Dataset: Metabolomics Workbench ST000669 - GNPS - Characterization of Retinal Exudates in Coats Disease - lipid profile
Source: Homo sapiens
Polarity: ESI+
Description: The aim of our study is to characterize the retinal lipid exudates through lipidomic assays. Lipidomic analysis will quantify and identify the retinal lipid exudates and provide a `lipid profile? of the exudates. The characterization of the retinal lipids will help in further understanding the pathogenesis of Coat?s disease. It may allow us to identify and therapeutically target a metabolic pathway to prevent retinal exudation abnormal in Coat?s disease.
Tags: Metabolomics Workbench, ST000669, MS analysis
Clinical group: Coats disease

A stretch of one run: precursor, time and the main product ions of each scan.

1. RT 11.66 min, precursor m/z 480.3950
480.395 [6880]
372.970 [487]
299.138 [359]
90.118 [463]
89.116 [4038]
88.113 [10000]

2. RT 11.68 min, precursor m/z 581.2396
581.235 [5742]
537.255 [369]
522.223 [455]
295.106 [1396]
283.107 [10000]
253.098 [684]
241.097 [1793]

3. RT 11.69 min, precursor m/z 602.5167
602.516 [10000]
542.205 [675]
542.181 [750]
542.149 [300]
515.210 [292]
500.184 [720]
483.384 [1062]
441.322 [271]
212.118 [2064]
88.113 [7407]

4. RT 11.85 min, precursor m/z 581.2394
581.236 [6675]
537.251 [600]
295.110 [1306]
283.107 [10000]
255.112 [376]
253.098 [817]
241.097 [2362]
226.074 [424]

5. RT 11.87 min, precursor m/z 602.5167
602.510 [10000]
585.246 [241]
567.464 [238]
558.288 [314]
555.256 [549]
542.212 [581]
542.179 [697]
537.260 [231]
537.218 [308]
525.222 [305]
500.180 [1041]
483.354 [366]
469.343 [288]
455.337 [248]
441.316 [210]
427.304 [275]
272.934 [357]
212.118 [2544]
102.130 [202]
88.112 [6714]

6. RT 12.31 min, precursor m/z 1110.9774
1110.972 [10000]
1093.946 [9956]
1075.936 [2717]
663.567 [950]
429.372 [3179]
369.351 [4026]
295.227 [331]

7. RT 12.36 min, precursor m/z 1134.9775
1134.971 [10000]
1117.946 [8906]
1099.935 [1288]
749.602 [305]
687.568 [822]
669.557 [422]
429.371 [1948]
369.351 [4126]
319.226 [281]
301.216 [296]

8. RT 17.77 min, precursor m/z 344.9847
344.984 [7744]
328.082 [1686]
285.064 [337]
263.016 [305]
262.981 [10000]
241.070 [396]
225.006 [604]
199.025 [1083]
181.014 [2554]
180.978 [815]
104.992 [2172]

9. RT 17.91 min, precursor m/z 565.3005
565.295 [1458]
478.196 [10000]
460.185 [1465]
450.200 [1293]
297.125 [449]
88.112 [368]

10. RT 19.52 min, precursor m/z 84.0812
84.082 [10000]
69.058 [654]
68.051 [1947]
67.989 [236]
53.007 [1041]
